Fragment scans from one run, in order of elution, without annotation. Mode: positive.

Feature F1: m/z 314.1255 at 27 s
84.0827=7; 129.0976=6; 165.0551=5; 166.0394=8; 170.0389=6; 174.0666=6; 184.0506=12; 187.0665=6; 194.0389=6; 211.0651=17; 212.0701=6; 250.1091=9; 255.0889=100; 255.1686=12; 256.0935=10; 312.1568=7

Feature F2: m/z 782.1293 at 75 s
144.0802=100; 145.0821=10; 161.1069=14; 622.0272=14; 623.0291=4

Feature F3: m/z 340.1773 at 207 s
189.0420=64; 315.6530=58; 337.6675=77; 340.1788=100

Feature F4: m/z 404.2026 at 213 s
161.0632=7; 163.0271=6; 180.1011=6; 207.0510=6; 375.2025=7; 391.2035=7; 393.2105=8; 401.6968=12; 402.1962=10; 404.2000=100

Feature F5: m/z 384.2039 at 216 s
233.0658=16; 381.6950=13; 384.2031=100

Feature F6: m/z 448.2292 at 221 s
134.0951=5; 142.0957=4; 154.0971=53; 155.1008=9; 180.1012=5; 188.0688=5; 218.0808=5; 260.1091=5; 320.1660=5; 321.1578=5; 341.1403=7; 349.1779=4; 359.1519=8; 375.1931=4; 393.2061=5; 424.2084=4; 445.2209=18; 445.7235=18; 446.2745=9; 448.2292=100

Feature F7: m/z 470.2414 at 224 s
99.0433=4; 391.1937=4; 437.2368=5; 467.2349=20; 467.7361=13; 468.2362=5; 470.2404=100

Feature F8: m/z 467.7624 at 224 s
234.1255=100

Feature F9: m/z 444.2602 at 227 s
103.0869=4; 140.0807=2; 154.0984=3; 217.0965=11; 261.1234=4; 302.1487=6; 318.1693=8; 319.1760=100; 320.1791=19; 444.2600=27

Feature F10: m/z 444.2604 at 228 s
103.0867=4; 154.0979=3; 217.0963=13; 218.0986=2; 231.1112=2; 261.1224=5; 302.1484=6; 318.1674=9; 319.1758=100; 320.1774=20; 444.2614=26

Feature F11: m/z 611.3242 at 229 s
89.0614=5; 111.0452=2; 133.0851=4; 137.0596=3; 177.1102=6; 180.1001=3; 305.1649=2; 329.1530=3; 343.1647=2; 344.1713=6; 349.1781=2; 393.2068=5; 437.2299=5; 438.2375=3; 466.2300=3; 484.2491=3; 591.3101=3; 608.3161=34; 608.8195=17; 609.2494=2; 609.3198=14; 611.3253=100

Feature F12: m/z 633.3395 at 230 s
86.1000=1; 89.0598=2; 120.0802=1; 133.0854=5; 221.1311=1; 261.1332=1; 305.1568=2; 333.0588=1; 343.1336=1; 343.1660=2; 344.1752=6; 349.1792=1; 393.2064=1; 394.2214=1; 437.2335=3; 481.2646=3; 510.2253=3; 608.3134=2; 609.3193=1; 630.3303=25; 630.8313=14; 631.3293=7; 631.8332=3; 633.3375=100

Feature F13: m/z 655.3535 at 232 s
89.0618=1; 133.0860=6; 173.0650=1; 217.1060=1; 261.1284=1; 305.1544=1; 349.1843=2; 393.2084=2; 437.2383=3; 481.2614=3; 482.2563=1; 521.2546=1; 525.2897=2; 569.3336=1; 630.3362=1; 652.3427=30; 652.8458=19; 653.3466=9; 655.3516=100

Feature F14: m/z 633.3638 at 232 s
87.0469=17; 89.0606=56; 133.0855=100; 155.0721=27; 157.0852=15; 177.1107=38; 239.1494=22; 261.1303=19; 343.1666=16; 630.3315=81; 630.8289=75; 631.3348=29

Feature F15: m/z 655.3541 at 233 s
89.0601=4; 111.0435=2; 133.0843=7; 155.0660=4; 173.0777=1; 175.0983=2; 177.1120=4; 180.1045=2; 217.1074=2; 261.1311=2; 273.2261=1; 305.1570=3; 333.1910=1; 349.1826=4; 393.2106=5; 437.2312=4; 438.2387=2; 481.2688=4; 525.2911=3; 630.3260=2; 630.8362=2; 652.3411=35; 652.8443=19; 653.3475=11; 653.8472=5; 655.3521=100

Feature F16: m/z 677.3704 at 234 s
87.0483=1; 89.0619=3; 131.0699=1; 133.0857=6; 137.0605=1; 177.1106=2; 180.0994=1; 305.1555=1; 331.1741=1; 349.1841=2; 375.1987=1; 393.2080=1; 419.2253=1; 437.2354=4; 481.2608=2; 525.2905=2; 569.3215=1; 652.3412=1; 653.3433=1; 674.3585=28; 674.8577=18; 675.3609=10; 675.8669=3; 677.3641=100

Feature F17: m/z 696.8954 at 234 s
89.0618=73; 133.0847=100; 177.1112=98; 349.1846=56; 437.2375=90; 481.2579=94

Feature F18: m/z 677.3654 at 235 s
89.0600=3; 111.0440=1; 133.0851=5; 155.0671=1; 166.0896=2; 177.1080=3; 243.1184=1; 261.1327=2; 283.1743=1; 287.1496=2; 305.1596=2; 349.1820=3; 393.2138=4; 409.1737=1; 437.2358=5; 481.2609=3; 482.2682=1; 525.2851=3; 547.2702=1; 569.3173=3; 652.3456=2; 674.3558=26; 674.8586=20; 675.3606=9; 675.8617=3; 677.3655=100

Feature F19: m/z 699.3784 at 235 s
89.0602=3; 99.0433=1; 133.0856=9; 177.1143=2; 195.0665=1; 305.1602=3; 331.1747=2; 349.1825=2; 375.1987=2; 393.2093=3; 394.2075=1; 437.2342=4; 481.2596=3; 525.2851=2; 674.3492=2; 696.3694=31; 696.8694=24; 697.3723=11; 697.8712=3; 699.3775=100

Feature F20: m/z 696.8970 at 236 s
89.0616=54; 133.0864=100; 155.0720=24; 168.1033=25; 173.0792=24; 177.1107=48; 217.1034=31; 243.1204=31; 287.1467=22; 305.1544=37; 349.1853=63; 375.2006=25; 393.2102=38; 437.2364=63; 438.2377=24; 481.2650=76; 525.2845=44; 674.8583=23

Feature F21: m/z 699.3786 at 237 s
99.0423=1; 133.0848=4; 155.0739=1; 177.1109=2; 199.0993=1; 261.1317=2; 287.1509=1; 305.1614=1; 349.1837=2; 393.2065=3; 437.2356=2; 438.2419=2; 481.2646=3; 482.2752=1; 525.2872=3; 526.2953=1; 565.2949=1; 569.3147=2; 613.3380=1; 654.3572=1; 674.3481=1; 696.3687=24; 696.8693=22; 697.3730=14; 697.8745=2; 699.3765=100

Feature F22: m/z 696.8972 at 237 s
87.0438=12; 89.0618=39; 95.0512=9; 99.0459=11; 133.0842=100; 137.0594=10; 155.0695=11; 177.1097=30; 180.0991=10; 261.1315=12; 287.1451=11; 305.1500=13; 349.1795=18; 393.2086=15; 437.2361=35; 481.2619=27; 482.2727=11; 525.2880=13; 526.2950=12; 551.3118=10

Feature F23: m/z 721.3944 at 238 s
89.0609=2; 133.0857=9; 134.0872=1; 137.0591=2; 177.1133=1; 180.1091=1; 243.1218=1; 261.1273=2; 305.1559=2; 332.1817=1; 349.1827=3; 375.1985=2; 393.2122=3; 437.2330=3; 472.2076=2; 473.2140=2; 481.2593=5; 482.2680=1; 525.2877=3; 565.2869=2; 569.3148=2; 598.2936=2; 696.3629=1; 718.3835=26; 718.8818=17; 719.3846=10; 719.8915=5; 721.3907=100

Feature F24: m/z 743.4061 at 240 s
87.0460=1; 89.0622=2; 133.0871=7; 137.0607=1; 144.0779=2; 177.1123=5; 305.1628=2; 331.1767=2; 349.1827=4; 375.1972=2; 393.2107=3; 394.2091=1; 419.2252=1; 437.2356=5; 481.2616=4; 482.2592=2; 507.2881=1; 525.2899=4; 569.3113=2; 721.4044=1; 732.4141=1; 740.3953=32; 740.8978=23; 741.4015=10; 741.8998=3; 743.4037=100

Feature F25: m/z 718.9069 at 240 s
89.0596=71; 99.0454=18; 133.0851=100; 137.0615=15; 144.0782=17; 155.0702=19; 177.1120=56; 199.0994=21; 239.1481=15; 287.1469=20; 375.2007=24; 393.2075=20; 419.2222=25; 463.2495=31; 473.2195=23; 525.2836=31; 569.3118=26

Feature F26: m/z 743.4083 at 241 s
89.0609=5; 133.0853=17; 134.0887=2; 166.0869=3; 177.1118=9; 243.1225=2; 331.1735=3; 349.1813=3; 393.2077=2; 419.2194=3; 437.2304=3; 438.2399=2; 481.2583=5; 525.2828=2; 569.3143=3; 570.3163=3; 613.3448=2; 740.3947=29; 740.8977=17; 741.3980=12; 741.8922=3; 743.4045=100

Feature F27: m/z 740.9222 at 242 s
89.0602=60; 133.0853=100; 137.0625=22; 153.0527=14; 155.0678=18; 177.1120=32; 243.1241=14; 287.1470=17; 393.2070=14; 437.2337=14; 525.2931=16; 569.3262=18; 739.2769=16

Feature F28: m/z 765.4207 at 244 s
89.0613=10; 131.0679=4; 133.0857=35; 175.0960=6; 177.1093=9; 239.1518=5; 393.2072=5; 437.2358=4; 525.2880=5; 762.4072=20; 762.9153=11; 763.4106=12; 763.9182=5; 765.4180=100

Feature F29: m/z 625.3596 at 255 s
393.9698=3; 415.9722=2; 455.9868=2; 468.2498=3; 475.9929=3; 477.9886=5; 540.0060=12; 541.0093=3; 558.0156=4; 622.0288=100; 623.0320=26

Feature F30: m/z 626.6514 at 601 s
190.9023=6; 290.9224=2; 353.9611=2; 393.9724=3; 394.9727=3; 413.9770=2; 414.9758=2; 416.9761=3; 456.9914=2; 477.0021=5; 477.9928=3; 478.9962=5; 479.9895=2; 540.0035=2; 541.0082=14; 542.0121=9; 559.0167=6; 622.0300=6; 623.0308=100; 624.0330=66; 625.0333=7

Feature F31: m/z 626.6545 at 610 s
190.9017=8; 287.9458=3; 331.9496=3; 351.9595=3; 353.9614=2; 393.9699=6; 394.9751=5; 395.9707=4; 413.9740=2; 414.9827=2; 416.9740=2; 455.9856=4; 456.9913=4; 475.9907=3; 476.9930=4; 477.9943=5; 478.9926=4; 479.9976=4; 497.0020=2; 540.0059=4; 541.0108=12; 542.0128=6; 559.0182=7; 560.0202=4; 622.0349=7; 623.0318=100; 624.0330=72; 625.0400=6

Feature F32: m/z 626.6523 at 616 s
190.9014=5; 289.9442=3; 353.9566=3; 393.9723=3; 394.9748=3; 413.9697=2; 414.9739=2; 457.9961=2; 476.9951=4; 477.9847=3; 478.9841=5; 541.0078=16; 542.0104=7; 559.0165=5; 560.0286=3; 622.0274=5; 623.0336=100; 624.0352=68; 625.0364=6

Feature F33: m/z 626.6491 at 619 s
190.9006=8; 287.9477=3; 289.9388=2; 291.9445=2; 331.9491=5; 333.9464=2; 351.9601=3; 393.9703=3; 394.9730=3; 414.9780=4; 415.9665=4; 455.9850=2; 456.9839=3; 458.9833=2; 476.9959=5; 477.9934=3; 478.9924=5; 540.0063=6; 541.0103=19; 542.0087=6; 559.0154=4; 560.0229=5; 622.0264=4; 623.0308=100; 624.0338=79; 625.0345=9

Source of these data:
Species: Homo sapiens
Instrument: impact
Treatment: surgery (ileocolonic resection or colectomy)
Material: feces
Clinical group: Crohn's disease
Data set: SEED Grants - IBD Fecal
